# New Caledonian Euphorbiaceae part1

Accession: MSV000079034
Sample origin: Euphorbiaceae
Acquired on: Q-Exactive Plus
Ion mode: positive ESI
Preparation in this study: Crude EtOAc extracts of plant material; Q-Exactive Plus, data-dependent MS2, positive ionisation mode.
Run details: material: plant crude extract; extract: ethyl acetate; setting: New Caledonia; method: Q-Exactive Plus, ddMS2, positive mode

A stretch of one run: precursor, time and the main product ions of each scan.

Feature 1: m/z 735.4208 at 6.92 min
63.8850 8
181.0714 4
253.0788 6
370.2004 4
441.2357 14
457.2316 100
458.2343 12
471.2122 3
472.2195 3
499.2420 3
513.2593 5
514.2642 6
679.3576 8
717.4066 3
735.4193 42

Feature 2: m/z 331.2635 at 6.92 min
69.0706 20
81.0705 62
93.0703 33
95.0860 100
105.0702 21
107.0859 62
109.1015 63
119.0858 37
121.1016 58
123.1172 34
125.0964 22
133.1014 37
135.1170 42
145.1014 27
147.1170 42
149.1326 22
159.1170 35
161.1326 47
173.1327 39
175.1483 31
185.1328 35
187.1483 37
189.1640 36
201.1642 36
203.1796 25
295.2429 33
301.2528 48
313.2525 50

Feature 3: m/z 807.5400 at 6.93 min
63.9954 17
157.0160 22
167.0368 13
169.0159 16
170.9951 23
174.9901 46
183.0316 14
185.0109 28
189.0058 97
193.0526 11
197.0102 10
197.0470 9
199.0264 17
201.0063 11
203.0215 36
209.0111 13
211.0267 15
215.0215 12
223.0266 19
225.0423 100
227.0578 15
239.0571 9
243.0523 14
265.0729 9
279.0894 39
333.1525 19
334.1546 13
335.1531 12

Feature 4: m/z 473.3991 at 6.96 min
55.0548 9
67.0547 8
69.0705 17
81.0704 45
83.0860 9
93.0703 14
95.0860 47
97.1015 11
105.0701 12
107.0858 35
109.1015 44
119.0858 13
121.1013 24
123.1170 100
125.0961 16
133.1010 11
135.1173 18
145.1013 9
147.1169 20
149.1321 17
159.1168 13
161.1327 23
163.1480 10
173.1327 10
175.1481 12
187.1482 11
189.1638 14
201.1635 13

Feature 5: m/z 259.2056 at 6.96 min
69.0705 28
71.0497 17
81.0703 19
85.0651 23
93.0703 14
95.0859 27
105.0702 14
107.0857 23
109.1014 27
119.0856 34
121.1012 16
123.1169 30
133.1012 25
135.1169 14
145.1011 27
147.1167 18
149.1324 13
157.1011 13
159.1167 32
161.1322 22
171.1166 17
173.1324 14
175.1480 100
185.1325 23
201.1638 35
203.1428 12
241.1948 18
259.2056 44

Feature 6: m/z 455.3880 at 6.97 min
55.0548 13
67.0547 15
69.0705 40
81.0704 49
83.0860 24
93.0702 25
95.0859 93
97.1015 17
105.0702 16
107.0859 53
109.1014 100
119.0858 28
121.1013 46
123.1170 67
133.1010 20
135.1168 36
137.1323 13
145.1011 19
147.1168 29
149.1325 26
159.1167 23
161.1323 30
163.1480 22
173.1323 17
175.1480 15
177.1641 15
187.1484 15
201.1634 17

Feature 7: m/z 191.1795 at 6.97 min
55.0549 7
57.0706 4
67.0548 4
69.0705 26
79.0548 5
81.0704 15
83.0860 17
93.0702 20
95.0859 72
96.0891 4
97.1015 11
105.0699 5
107.0858 43
109.1014 34
119.0856 3
121.1013 79
122.1045 3
123.1169 7
131.0856 3
133.1011 6
135.1168 68
136.1204 5
147.1169 3
149.1324 17
163.1118 4
163.1478 3
173.1325 3
191.1793 100

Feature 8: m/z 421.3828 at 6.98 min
57.0705 19
69.0704 57
81.0703 61
83.0859 25
93.0702 30
95.0858 96
105.0701 24
107.0857 49
109.1013 100
119.0856 36
121.1012 48
123.1168 54
133.1011 40
135.1168 41
145.1012 26
147.1167 36
149.1323 36
159.1165 33
161.1323 29
163.1478 16
173.1325 22
175.1478 22
187.1479 25
189.1634 21
201.1636 32
203.1792 32
215.1793 18
217.1949 17

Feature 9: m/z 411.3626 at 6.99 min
69.0705 13
81.0704 39
83.0861 9
93.0703 24
95.0860 100
105.0702 15
107.0859 65
109.1015 49
119.0857 23
121.1014 60
123.1171 22
133.1013 25
135.1170 38
147.1169 21
149.1326 49
159.1168 9
161.1325 27
163.1481 85
173.1326 8
175.1482 28
177.1639 28
187.1483 15
189.1638 46
191.1795 17
201.1641 11
203.1795 32
231.2102 10
411.3635 13

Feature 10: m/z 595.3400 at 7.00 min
245.0468 12
245.0833 8
261.0781 18
262.0856 23
263.0925 9
271.0735 4
279.0897 4
280.0966 22
281.1054 15
294.0762 53
295.0808 5
432.1968 11
434.2100 7
436.2275 6
447.2166 10
449.2350 67
450.2404 18
451.2503 26
452.2566 8
463.2512 10
464.2619 5
465.2675 36
466.2699 8
467.2830 100
468.2853 18
469.2567 4
515.2665 5
531.3000 6

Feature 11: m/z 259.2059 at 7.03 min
69.0706 35
71.0497 17
81.0703 20
85.0652 25
93.0704 18
95.0859 36
105.0702 23
107.0858 25
109.1014 23
119.0857 39
121.1014 19
123.1171 32
133.1012 35
135.1166 15
145.1010 34
147.1167 19
149.1329 16
157.1014 14
159.1168 41
161.1322 31
171.1165 18
173.1324 14
175.1482 100
185.1322 20
201.1638 43
203.1431 12
241.1955 20
259.2056 47

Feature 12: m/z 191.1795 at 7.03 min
55.0549 7
57.0705 3
67.0548 4
69.0705 25
79.0547 6
81.0703 15
83.0860 18
93.0703 24
95.0859 76
96.0891 4
97.1016 11
105.0701 4
107.0858 46
109.1014 40
121.1013 79
122.1048 5
123.1171 8
131.0857 5
133.1012 8
135.0806 5
135.1169 60
136.1202 4
145.1009 4
149.1325 18
163.0277 3
173.0959 4
173.1325 5
191.1794 100

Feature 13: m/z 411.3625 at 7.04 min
69.0705 12
81.0703 41
83.0860 10
93.0702 26
95.0859 100
105.0701 16
107.0858 57
109.1014 54
119.0857 28
121.1013 60
123.1170 23
133.1013 26
135.1168 41
145.1011 11
147.1167 21
149.1325 47
159.1172 12
161.1324 31
163.1480 71
173.1322 12
175.1481 30
177.1637 22
187.1481 17
189.1637 39
191.1790 14
201.1640 11
203.1794 26
411.3643 10

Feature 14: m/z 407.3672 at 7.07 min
69.0704 29
81.0703 48
93.0701 18
95.0858 100
105.0702 28
107.0857 60
109.1014 91
119.0856 50
121.1012 57
123.1169 42
133.1011 42
135.1167 49
137.1323 19
145.1011 25
147.1167 54
149.1324 38
159.1166 47
161.1324 74
163.1479 21
173.1323 22
175.1481 29
187.1479 29
189.1636 59
191.1794 31
201.1634 21
203.1790 25
215.1794 23
217.1950 35

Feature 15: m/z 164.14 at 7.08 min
72.9376 18
90.9480 7
107.0857 4
113.9638 67
131.9741 18
147.0439 8
164.1432 100

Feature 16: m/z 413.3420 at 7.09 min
55.0549 16
69.0704 18
79.0547 14
81.0703 51
83.0860 20
93.0702 36
95.0858 100
105.0701 29
107.0859 61
109.1015 67
119.0857 53
121.1013 65
123.1168 29
133.1010 77
135.1168 54
137.1324 16
145.1011 23
147.1167 56
149.1322 42
159.1164 25
161.1324 52
163.1482 34
173.1328 33
175.1479 57
177.1640 19
187.1478 17
189.1637 64
205.1584 22

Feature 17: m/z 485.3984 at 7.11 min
57.0706 11
67.0548 17
69.0705 41
81.0703 41
83.0860 19
93.0702 17
95.0859 92
97.1014 13
105.0700 10
107.0858 33
109.1014 100
119.0858 20
121.1011 33
123.1170 48
125.1325 10
133.1013 17
135.1166 24
137.1324 13
145.1010 15
147.1170 22
149.1321 21
161.1323 17
163.1479 18
173.1323 21
175.1480 57
177.1640 10
187.1481 10
189.1638 12

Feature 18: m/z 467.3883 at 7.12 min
57.0706 20
63.9936 22
67.0548 17
69.0705 46
81.0704 37
83.0859 20
89.0601 18
93.0702 27
95.0859 100
107.0857 32
109.1013 93
119.0857 21
121.1012 41
123.1169 46
125.1323 12
133.1013 24
135.1168 29
145.1012 14
147.1168 28
149.1326 30
159.1169 24
161.1323 35
163.1481 16
173.1321 24
175.1480 35
187.1479 19
189.1637 22
201.1635 18

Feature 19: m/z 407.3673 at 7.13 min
69.0704 45
81.0704 58
93.0702 27
95.0859 100
105.0701 26
107.0858 57
109.1014 95
119.0857 48
121.1013 70
123.1170 43
133.1011 41
135.1169 46
137.1327 23
145.1012 26
147.1166 42
149.1325 45
159.1167 47
161.1323 50
163.1482 23
173.1321 26
175.1480 21
187.1485 35
189.1639 45
191.1795 28
201.1640 29
203.1790 24
215.1793 30
217.1949 22

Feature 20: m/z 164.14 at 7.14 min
63.9922 3
72.9377 20
90.9480 8
107.0858 3
113.9638 76
131.9742 20
147.0439 10
164.1432 100

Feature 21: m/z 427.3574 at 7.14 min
67.0548 12
69.0704 20
81.0703 45
83.0860 19
93.0702 19
95.0859 100
96.0891 10
97.1014 14
105.0702 10
107.0858 32
109.1014 74
110.1049 13
119.0855 21
121.1012 45
123.1169 31
133.1011 17
135.1168 36
137.1326 11
147.1164 14
149.1325 25
159.1162 16
161.1324 21
163.1482 17
175.1483 16
189.1639 15
191.1795 25
201.1642 11
203.1792 11

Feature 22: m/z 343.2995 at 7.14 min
63.9264 30
81.0703 39
93.0701 23
95.0858 100
105.0702 16
107.0857 50
109.1014 80
113.0962 31
119.0856 26
121.1013 60
123.1169 39
133.1011 30
135.1168 40
137.1325 22
145.1010 18
147.1169 28
149.1324 30
159.1166 24
161.1326 22
163.1479 26
173.1321 20
175.1475 21
187.1480 16
189.1640 22
191.1797 16
201.1643 16
215.1798 16
325.2887 16

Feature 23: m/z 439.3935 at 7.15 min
55.0549 12
67.0548 13
69.0705 36
81.0704 46
83.0860 19
93.0704 19
95.0859 92
97.1015 15
105.0702 15
107.0858 44
109.1014 100
119.0857 22
121.1014 45
123.1170 49
133.1013 25
135.1169 36
137.1325 14
147.1169 28
149.1325 35
159.1167 13
161.1324 24
163.1480 21
175.1483 18
177.1638 17
189.1639 20
191.1797 14
201.1639 15
203.1796 24

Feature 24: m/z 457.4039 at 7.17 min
57.0706 12
67.0550 11
69.0706 39
81.0704 40
83.0860 22
93.0704 17
95.0860 83
97.1014 18
105.0704 11
107.0860 52
109.1016 100
119.0858 16
121.1015 41
123.1171 51
125.1330 13
133.1013 16
135.1169 25
137.1325 14
145.1017 11
147.1168 24
149.1326 43
159.1169 14
161.1326 25
163.1479 25
173.1327 12
175.1486 23
177.1639 21
189.1641 20

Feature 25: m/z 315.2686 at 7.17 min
67.0548 18
81.0703 63
93.0702 33
95.0858 95
105.0700 19
107.0857 59
109.1013 100
119.0856 26
121.1012 51
123.1168 34
133.1011 24
135.1167 41
145.1010 19
147.1166 40
149.1322 45
159.1166 23
161.1323 48
163.1476 25
173.1322 18
175.1478 28
177.1635 30
187.1480 28
189.1635 44
201.1634 30
203.1792 55
215.1790 28
297.2572 34
315.2674 38

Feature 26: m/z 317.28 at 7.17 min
67.0548 15
69.0704 18
81.0703 64
83.0859 11
93.0702 28
95.0858 100
96.0892 8
97.1013 11
105.0699 14
107.0857 45
109.1013 80
110.1047 10
119.0854 18
121.1012 43
123.1167 34
133.1011 16
135.1168 36
137.1322 10
147.1166 20
149.1322 70
161.1321 24
163.1479 45
175.1481 28
177.1635 19
189.1635 23
203.1792 20
299.2729 17
317.2827 16

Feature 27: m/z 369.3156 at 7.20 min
67.0547 15
69.0702 16
81.0703 68
83.0858 14
93.0702 37
95.0858 100
105.0699 19
107.0857 64
109.1014 71
119.0854 22
121.1012 43
123.1170 21
133.1006 25
135.1167 44
145.1009 12
147.1167 41
149.1322 39
159.1167 19
161.1326 47
163.1476 24
173.1321 15
175.1479 15
187.1476 14
201.1634 15
203.1790 15
215.1791 13
219.1736 14
369.3123 16

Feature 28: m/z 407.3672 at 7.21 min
69.0704 36
81.0703 50
93.0701 25
95.0858 96
105.0701 30
107.0857 56
109.1014 100
119.0856 50
121.1013 67
123.1168 39
133.1011 38
135.1167 39
137.1324 23
145.1012 26
147.1166 46
149.1323 35
159.1167 47
161.1324 50
163.1480 20
175.1478 26
187.1480 28
189.1635 41
191.1793 31
201.1641 24
203.1794 27
215.1794 22
217.1949 26
407.3678 22

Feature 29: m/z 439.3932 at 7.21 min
67.0549 13
69.0705 28
81.0703 42
83.0861 17
93.0703 18
95.0859 92
105.0702 11
107.0859 40
109.1015 100
119.0856 22
121.1014 40
123.1170 49
133.1010 19
135.1169 32
137.1326 11
145.1007 10
147.1167 24
149.1325 28
159.1166 13
161.1324 22
163.1481 16
175.1483 14
177.1635 13
187.1479 10
189.1635 19
191.1791 13
201.1632 11
203.1793 15

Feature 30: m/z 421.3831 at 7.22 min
69.0705 57
81.0704 57
83.0860 26
93.0704 24
95.0859 98
97.1017 14
105.0701 21
107.0858 45
109.1015 100
119.0857 32
121.1014 51
123.1169 56
133.1012 28
135.1169 35
145.1011 21
147.1167 31
149.1324 27
159.1168 31
161.1324 31
163.1481 20
173.1324 26
175.1481 24
187.1484 24
189.1637 23
201.1637 30
203.1797 19
215.1795 17
421.3866 18

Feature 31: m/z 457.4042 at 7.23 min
55.0548 13
57.0705 12
67.0547 16
69.0705 23
81.0703 48
83.0859 21
93.0700 25
95.0858 99
105.0702 15
107.0857 52
109.1014 100
119.0856 21
121.1012 58
123.1168 54
133.1011 29
135.1167 42
137.1324 18
145.1003 14
147.1166 34
149.1325 44
159.1168 19
161.1323 25
163.1476 26
173.1324 15
175.1479 21
189.1635 26
191.1795 33
203.1795 17

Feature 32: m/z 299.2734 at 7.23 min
63.9972 20
67.0549 22
69.0705 20
81.0704 63
93.0703 25
95.0859 100
105.0702 22
107.0857 51
109.1014 74
111.1171 19
119.0859 26
121.1013 39
123.1169 44
133.1012 25
135.1170 34
137.1321 17
147.1167 74
149.1324 44
161.1325 47
163.1481 25
175.1482 42
177.1629 18
189.1637 63
191.1795 19
203.1794 58
215.1794 18
229.1958 19
299.2729 55

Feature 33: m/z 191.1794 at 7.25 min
55.0550 8
57.0705 5
67.0547 7
69.0704 32
79.0547 8
81.0703 25
83.0860 22
93.0702 32
95.0859 88
97.1016 13
105.0702 8
107.0858 60
108.0889 4
109.1014 57
121.1012 92
122.1045 5
123.1168 6
131.0857 6
133.1011 15
135.0808 11
135.1168 89
136.1201 6
145.1011 7
147.1167 5
149.1323 22
173.0962 5
173.1327 8
191.1793 100

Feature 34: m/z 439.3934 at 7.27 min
69.0704 29
81.0703 55
83.0860 19
93.0702 20
95.0859 96
97.1015 12
105.0701 13
107.0858 46
109.1014 100
119.0857 22
121.1013 48
123.1169 52
133.1013 21
135.1168 40
137.1324 14
147.1168 27
149.1324 44
159.1170 10
161.1325 27
163.1481 23
175.1480 17
177.1640 20
187.1477 11
189.1636 27
191.1790 13
201.1635 13
203.1792 19
217.1952 11

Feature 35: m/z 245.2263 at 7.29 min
55.0548 5
57.0706 8
67.0548 5
69.0705 19
81.0704 21
83.0860 14
93.0702 10
95.0859 38
97.1015 9
105.0701 10
107.0858 24
109.1014 36
119.0857 17
121.1013 28
123.1170 30
133.1012 16
135.1168 31
137.1325 16
147.1168 21
149.1324 32
161.1324 27
163.1480 40
175.1481 47
176.1512 5
189.1637 53
190.1669 6
203.1793 23
245.2263 100

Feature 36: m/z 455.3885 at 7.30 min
67.0549 14
69.0705 36
72.0451 14
81.0704 43
83.0862 21
93.0704 25
95.0859 90
97.1015 15
105.0700 14
107.0859 53
109.1015 100
119.0857 22
121.1013 46
123.1170 49
133.1013 17
135.1167 27
147.1168 31
149.1324 30
159.0765 35
159.1168 15
161.1324 25
163.1482 19
173.1326 13
175.1481 26
177.1638 15
187.1481 12
189.1636 13
205.1589 13

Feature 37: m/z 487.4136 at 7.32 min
55.0549 12
57.0705 14
67.0547 17
69.0704 52
81.0703 57
83.0859 33
93.0701 23
95.0858 100
97.1012 20
99.0444 15
107.0857 51
109.1013 99
119.0854 18
121.1011 54
123.0800 11
123.1168 65
125.0956 11
125.1325 12
133.1011 22
135.1167 31
137.1323 18
147.1165 19
149.1321 35
161.1321 16
163.1115 10
163.1479 23
175.1477 17
177.1637 14

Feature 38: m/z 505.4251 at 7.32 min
55.0548 13
57.0704 8
64.0007 28
67.0547 15
69.0704 27
81.0704 45
83.0859 27
93.0702 17
95.0859 57
97.1014 29
105.0700 12
107.0858 28
109.1013 55
119.0856 16
121.1013 32
123.1169 100
125.0962 21
133.1011 20
135.1168 25
147.1166 18
149.1323 23
159.1162 12
161.1322 18
163.1478 13
175.1480 11
177.1635 8
187.1478 8
189.1640 8

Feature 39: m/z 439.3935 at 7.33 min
67.0549 15
69.0705 37
81.0704 52
83.0859 19
93.0703 28
95.0859 98
105.0702 19
107.0858 49
109.1014 100
119.0857 29
121.1013 53
123.1169 56
133.1012 26
135.1168 42
137.1323 16
145.1011 16
147.1167 29
149.1324 31
159.1168 18
161.1326 27
163.1480 21
173.1328 16
175.1479 20
187.1481 15
189.1637 24
191.1794 15
201.1639 19
203.1793 22

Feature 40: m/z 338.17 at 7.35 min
131.0002 15
140.9845 9
143.0001 13
153.0208 14
155.0002 15
157.0157 21
165.0210 10
167.0366 17
169.0159 22
170.9950 20
171.0314 18
174.9900 57
176.9853 20
179.0363 10
181.0517 10
183.0315 18
185.0110 35
187.0063 14
189.0056 100
190.0093 13
191.0008 40
199.0261 18
201.0056 13
203.0210 31
205.0164 11
211.0265 9
225.0415 19
239.0580 10

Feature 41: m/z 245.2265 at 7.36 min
55.0549 8
57.0705 12
67.0549 12
69.0705 20
81.0704 32
83.0860 13
91.0547 8
93.0703 19
95.0859 46
97.1015 10
105.0701 18
107.0858 31
109.1014 38
119.0856 30
121.1013 38
123.1169 27
133.1011 35
135.1168 36
137.1326 14
147.1168 31
149.1325 34
161.1323 41
163.1480 43
175.1481 48
189.1638 55
203.1793 24
212.8790 7
245.2263 100

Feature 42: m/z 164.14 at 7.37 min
72.9377 17
90.9481 8
107.0859 4
113.9639 71
119.0495 2
131.9743 18
147.0440 10
164.1433 100

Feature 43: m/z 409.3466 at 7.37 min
69.0703 20
81.0703 54
89.0601 28
93.0702 28
95.0858 100
105.0699 21
107.0857 59
109.1013 64
119.0854 44
121.1012 53
123.1168 34
133.1010 43
135.1165 38
137.1324 17
145.1009 26
147.1167 39
149.1323 41
159.1167 36
161.1323 35
163.1481 39
173.1323 23
175.1480 36
177.1635 37
187.1479 37
189.1635 31
201.1633 25
203.1790 47
205.1584 25

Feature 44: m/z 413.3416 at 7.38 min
69.0704 30
81.0703 66
83.0858 21
93.0702 39
95.0859 100
107.0857 78
109.1013 73
119.0856 32
121.1012 72
123.1169 59
133.1011 79
135.1168 74
145.1010 18
147.1168 39
149.1323 38
159.1167 32
161.1324 46
163.1479 64
173.1321 35
175.1478 27
187.1476 24
189.1635 24
191.1429 42
191.1792 29
201.1634 18
215.1797 22
229.1946 21
255.2098 18

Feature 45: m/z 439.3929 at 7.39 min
67.0548 16
69.0704 35
81.0703 50
83.0859 19
93.0702 27
95.0858 100
97.1014 16
105.0701 16
107.0857 46
109.1014 92
119.0856 27
121.1012 56
123.1167 51
133.1010 31
135.1168 36
137.1322 16
147.1167 34
149.1322 32
159.1167 19
161.1321 27
163.1479 20
173.1328 16
175.1481 19
177.1635 16
187.1481 17
189.1639 26
201.1634 17
203.1792 22

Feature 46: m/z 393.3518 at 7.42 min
81.0704 64
93.0703 27
95.0859 100
105.0702 21
107.0858 57
109.1014 72
119.0857 33
121.1013 52
123.1169 45
133.1013 32
135.1168 51
137.1323 42
147.1168 44
149.1325 57
159.1170 21
161.1325 43
163.1479 41
173.1323 22
175.1481 50
177.1639 21
189.1636 63
203.1794 46
215.1792 20
229.1948 24
243.2105 20
255.2111 20
269.2263 21
393.3520 61

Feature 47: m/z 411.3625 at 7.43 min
69.0705 14
81.0704 27
83.0862 10
93.0702 16
95.0859 58
105.0700 15
107.0859 56
109.1014 40
119.0856 25
121.1013 38
123.0808 9
123.1171 17
133.1012 21
135.1169 30
137.1324 12
145.1013 10
147.1169 31
149.1324 25
159.1163 11
161.1325 73
163.1480 14
175.1483 18
177.1636 11
179.1430 100
189.1637 37
191.1795 9
203.1791 16
207.1753 12

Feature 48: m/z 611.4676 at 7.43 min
55.0549 26
67.0548 74
69.0705 31
79.0548 39
81.0704 100
83.0860 26
91.0546 24
93.0702 71
95.0859 94
105.0702 38
107.0858 58
109.1015 48
119.0857 50
121.1013 54
131.0855 37
133.1012 58
135.1169 42
145.1011 51
147.1169 51
149.1325 22
157.1015 21
159.1168 41
161.1325 36
171.1166 30
173.1321 31
175.1480 21
185.1326 28
259.2058 30

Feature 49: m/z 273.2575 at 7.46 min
57.0706 13
67.0547 15
69.0704 47
81.0703 79
83.0860 29
93.0702 36
95.0858 100
97.1015 22
105.0701 16
107.0858 70
109.1014 100
119.0855 23
121.1013 64
123.1169 73
133.1011 22
135.1168 58
137.1325 26
147.1167 34
149.1324 96
161.1324 52
163.1480 56
175.1481 31
177.1638 30
189.1635 39
191.1795 17
203.1794 32
217.1949 42
273.2573 56

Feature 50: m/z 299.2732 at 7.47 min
67.0548 19
69.0705 28
81.0704 75
83.0860 16
93.0702 27
95.0859 100
97.1015 16
105.0703 22
107.0858 46
109.1014 87
111.1169 13
119.0857 31
121.1013 49
123.1169 43
133.1011 30
135.1168 43
137.1323 18
147.1167 82
149.1325 65
161.1325 45
163.1480 36
175.1482 52
177.1635 16
189.1638 64
203.1794 47
217.1950 18
229.1955 17
299.2729 50

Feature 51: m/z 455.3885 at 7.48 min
69.0704 44
81.0704 53
83.0860 28
93.0702 28
95.0859 100
97.1017 20
105.0701 19
107.0858 57
109.1014 85
119.0855 36
121.1013 63
123.1169 67
133.1012 41
135.1167 49
137.1326 16
145.1012 18
147.1167 41
149.1325 33
159.1167 25
161.1324 37
163.1480 21
173.1324 18
175.1483 23
187.1485 17
189.1634 17
191.1799 17
201.1638 17
203.1796 24
